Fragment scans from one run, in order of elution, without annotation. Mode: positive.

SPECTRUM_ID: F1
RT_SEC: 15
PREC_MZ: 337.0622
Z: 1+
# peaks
80.9480;100
82.9450;63
90.9766;19
96.9218;77
98.9188;12
104.9924;6
132.0035;14
135.0031;15
138.0529;7
140.0685;13
150.9770;9
160.0345;7
162.0501;27
164.0294;8
164.9301;13
167.0316;13
175.0457;7
203.0771;12
204.0246;23
226.1049;7
279.0563;14
337.0621;83
//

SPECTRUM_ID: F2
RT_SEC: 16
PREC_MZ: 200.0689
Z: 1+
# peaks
62.9821;2
73.0287;2
80.9480;73
82.9450;100
84.9598;2
98.9753;3
114.9236;2
125.0712;2
136.9966;3
139.0869;9
158.9966;4
164.9302;16
169.0609;4
//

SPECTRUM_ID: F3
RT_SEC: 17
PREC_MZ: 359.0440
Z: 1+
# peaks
62.9821;7
80.9480;4
132.0035;8
134.0191;5
138.0529;5
146.0191;3
160.0345;2
180.9042;2
199.9911;17
204.0246;13
226.0064;4
243.0331;3
255.0329;8
257.0485;8
269.0485;57
270.0520;5
283.0278;2
287.0590;17
301.0384;13
315.0540;4
323.0203;3
359.0440;100
//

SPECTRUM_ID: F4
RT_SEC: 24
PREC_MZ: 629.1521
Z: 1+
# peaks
203.0768;3
204.0246;6
279.0563;4
315.0800;15
316.0833;3
337.0620;100
338.0656;12
//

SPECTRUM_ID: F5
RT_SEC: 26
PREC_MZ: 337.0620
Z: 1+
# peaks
62.9821;3
72.0810;2
132.0035;17
138.0529;7
146.0191;5
160.0346;3
164.0293;2
175.0457;8
178.0089;5
203.0772;14
204.0247;28
217.0561;7
218.0765;2
221.0510;2
221.0875;6
233.0510;6
247.0667;7
261.0457;3
265.0651;2
279.0564;16
280.0598;2
337.0622;100
//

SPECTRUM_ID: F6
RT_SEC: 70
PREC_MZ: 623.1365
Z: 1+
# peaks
60.0544;5
89.9164;6
91.8885;17
91.9153;6
116.1581;6
120.9862;6
135.1122;6
154.0941;6
177.9923;6
181.0653;8
218.1356;6
221.0048;6
225.0552;20
243.0652;20
269.0446;11
287.0552;64
298.7173;6
331.0445;100
351.1704;6
454.4262;8
//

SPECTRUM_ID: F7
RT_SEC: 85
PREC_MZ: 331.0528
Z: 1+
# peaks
56.9653;31
91.8890;7
125.1077;6
164.0230;10
181.0650;14
183.0444;6
197.0600;7
199.0390;7
199.0759;18
201.0549;7
207.0446;8
217.0857;6
225.0547;59
226.0578;6
243.0654;45
251.0338;15
261.0760;9
269.0444;36
287.0551;96
288.0577;13
305.0659;16
331.0530;100
//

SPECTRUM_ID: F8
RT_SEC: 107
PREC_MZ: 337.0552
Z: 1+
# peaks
64.9437;18
107.1437;17
116.9663;26
121.9026;18
132.0035;39
141.9980;39
146.0185;21
161.0211;100
195.0248;30
197.0771;77
199.0216;61
203.0772;47
204.0244;41
215.0870;70
221.0875;30
233.0512;29
247.0663;20
249.0339;19
267.0454;60
279.0564;36
311.0355;43
330.3177;18
//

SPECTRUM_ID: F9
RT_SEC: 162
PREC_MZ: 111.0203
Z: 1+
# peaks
55.0547;2
56.9653;3
70.0654;3
77.9989;10
78.9991;5
79.9968;2
82.0652;2
83.0605;3
87.0041;38
88.0043;100
89.0020;48
96.0094;4
97.0096;37
98.0073;16
98.9614;2
105.0033;2
//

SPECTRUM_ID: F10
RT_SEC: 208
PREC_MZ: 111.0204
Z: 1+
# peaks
77.9989;6
78.9991;5
79.9967;2
87.0041;24
88.0043;100
89.0020;45
97.0096;29
98.0073;13
//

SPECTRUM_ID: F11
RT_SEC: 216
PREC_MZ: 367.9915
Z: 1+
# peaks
56.9062;4
71.0893;3
90.9766;7
91.8888;4
152.8723;4
153.0289;13
155.0005;8
182.9957;15
206.0113;58
208.0067;12
224.0217;12
232.9855;100
233.9892;7
237.0997;17
239.0089;9
264.9886;23
279.2269;4
280.0113;6
322.7614;5
324.0013;17
337.1162;24
//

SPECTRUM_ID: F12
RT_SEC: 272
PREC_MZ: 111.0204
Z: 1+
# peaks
77.9990;5
78.9991;6
87.0041;18
88.0043;100
89.0020;40
97.0096;28
98.0073;12
//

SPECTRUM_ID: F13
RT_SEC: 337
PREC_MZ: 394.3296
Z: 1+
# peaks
68.8842;6
71.9995;6
90.9769;10
121.9176;7
127.9330;7
139.0177;6
184.0738;9
265.0479;7
275.7739;6
285.9762;7
321.8479;7
364.1684;8
394.3295;100
//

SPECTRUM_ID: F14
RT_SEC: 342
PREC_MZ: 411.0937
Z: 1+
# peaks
80.9478;7
90.9766;7
96.9941;5
101.0099;6
130.0503;10
177.0546;6
184.0966;6
289.7432;7
344.2003;8
364.1299;6
403.2897;8
411.0940;100
//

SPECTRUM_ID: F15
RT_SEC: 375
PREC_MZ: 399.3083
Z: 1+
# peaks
56.0221;5
57.0704;6
60.0436;4
71.0858;5
71.8908;4
75.0969;4
81.0700;8
85.1012;8
95.0854;5
109.1014;4
123.1171;5
128.9538;5
129.0551;6
177.1641;5
184.0738;15
205.8186;4
223.1433;5
264.2451;5
264.2689;5
365.3060;9
399.3078;100
//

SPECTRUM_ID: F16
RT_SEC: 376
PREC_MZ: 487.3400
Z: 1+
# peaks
57.0705;6
67.0547;5
69.0703;9
71.0858;4
81.0701;7
83.0856;5
90.9767;4
91.8878;5
95.0857;12
95.8957;4
109.1015;7
161.0546;4
205.1206;5
285.0573;4
399.7800;4
411.2219;4
415.3575;9
416.3611;7
433.3671;5
443.3481;5
471.3431;5
487.3390;100
//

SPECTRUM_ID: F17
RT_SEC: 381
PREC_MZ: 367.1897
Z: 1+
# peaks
116.9721;25
116.9849;18
123.0420;13
131.0007;12
145.0164;15
156.9797;9
158.9953;22
170.9953;19
173.0110;47
174.9904;40
177.0063;13
181.0525;11
185.0114;14
189.0061;38
199.0271;10
264.9886;16
285.1349;27
303.1465;100
304.1508;18
305.1427;18
321.1570;35
324.0020;12
//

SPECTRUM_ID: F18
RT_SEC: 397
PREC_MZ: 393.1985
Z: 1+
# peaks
57.0704;4
86.0967;6
89.0598;4
90.9766;8
91.8885;3
132.1022;3
149.0237;7
150.0270;3
184.0736;11
184.8898;3
195.1233;4
264.2691;5
325.2113;100
326.2143;19
335.1670;4
//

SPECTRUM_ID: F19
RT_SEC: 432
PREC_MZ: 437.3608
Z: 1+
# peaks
50.0634;3
55.0547;4
57.0704;7
71.0544;3
71.0858;8
87.9570;4
89.0597;11
91.8881;8
97.0652;3
115.0277;4
133.0863;7
138.0286;4
276.8683;4
437.3603;100
//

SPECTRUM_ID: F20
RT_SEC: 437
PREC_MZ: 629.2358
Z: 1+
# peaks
223.0634;2
299.1134;4
331.0821;2
331.1030;100
332.1065;19
343.1031;30
344.1057;6
//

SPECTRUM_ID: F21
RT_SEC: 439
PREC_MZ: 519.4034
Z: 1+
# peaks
239.1619;100
240.1655;13
303.2298;13
519.4041;4
//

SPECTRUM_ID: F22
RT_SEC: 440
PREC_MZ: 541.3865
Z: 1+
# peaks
62.9821;83
67.0546;3
69.0702;4
81.0701;2
83.0857;3
91.8886;7
95.0856;4
97.1014;4
109.1015;3
121.1013;3
133.1017;3
189.1641;3
199.1700;2
245.1517;3
247.1676;4
261.1438;100
262.1477;11
319.2243;12
321.2404;4
325.2117;6
541.3878;5
//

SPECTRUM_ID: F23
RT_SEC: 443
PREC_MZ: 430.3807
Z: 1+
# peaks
71.0859;2
90.9767;3
119.0857;2
136.0887;5
158.9641;2
163.1117;2
164.0834;51
165.0913;100
166.0942;12
177.0909;3
205.1227;11
226.9514;2
430.3806;56
//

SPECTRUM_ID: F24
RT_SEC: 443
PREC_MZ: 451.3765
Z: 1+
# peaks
53.0299;6
55.0546;6
59.9373;6
73.9552;6
80.0175;6
91.8881;13
91.8908;6
97.0648;9
109.1014;7
123.0808;8
134.9984;7
169.0295;8
283.1438;7
315.3036;7
451.3760;100
//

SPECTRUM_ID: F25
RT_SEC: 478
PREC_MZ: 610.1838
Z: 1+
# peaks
62.9900;6
73.0471;83
91.0574;80
149.0450;27
167.0557;31
221.0845;32
225.0429;8
239.0949;48
240.0945;7
268.9785;9
281.0511;13
282.2797;6
285.0098;62
286.0097;17
299.0617;46
300.0623;10
344.9765;10
355.0699;100
356.0704;30
357.0677;11
373.0810;7
418.9955;7
//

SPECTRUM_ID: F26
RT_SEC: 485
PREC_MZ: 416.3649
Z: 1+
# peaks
122.0730;2
123.0807;3
135.0808;2
150.0678;27
151.0756;100
152.0782;6
152.0842;7
164.0833;4
177.0912;4
191.1072;22
192.1104;3
416.3652;33
//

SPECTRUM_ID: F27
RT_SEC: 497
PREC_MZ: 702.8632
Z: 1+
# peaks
90.9767;50
91.8879;2
158.9641;58
184.0737;3
226.9516;100
227.9546;4
294.9392;4
362.9263;11
//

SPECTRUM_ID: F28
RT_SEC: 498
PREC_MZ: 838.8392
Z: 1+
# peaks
84.0839;3
86.0966;3
90.9766;43
123.0120;3
158.9640;45
184.0736;6
226.9516;100
227.9541;3
233.0128;4
306.7627;3
362.9266;12
368.2643;4
373.6960;3
397.1591;3
402.2925;3
402.6990;3
430.9135;6
594.5690;3
625.4235;3
637.9901;3
686.9931;3
759.1647;3
//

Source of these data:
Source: Homo sapiens
Mass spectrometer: Q Exactive
Study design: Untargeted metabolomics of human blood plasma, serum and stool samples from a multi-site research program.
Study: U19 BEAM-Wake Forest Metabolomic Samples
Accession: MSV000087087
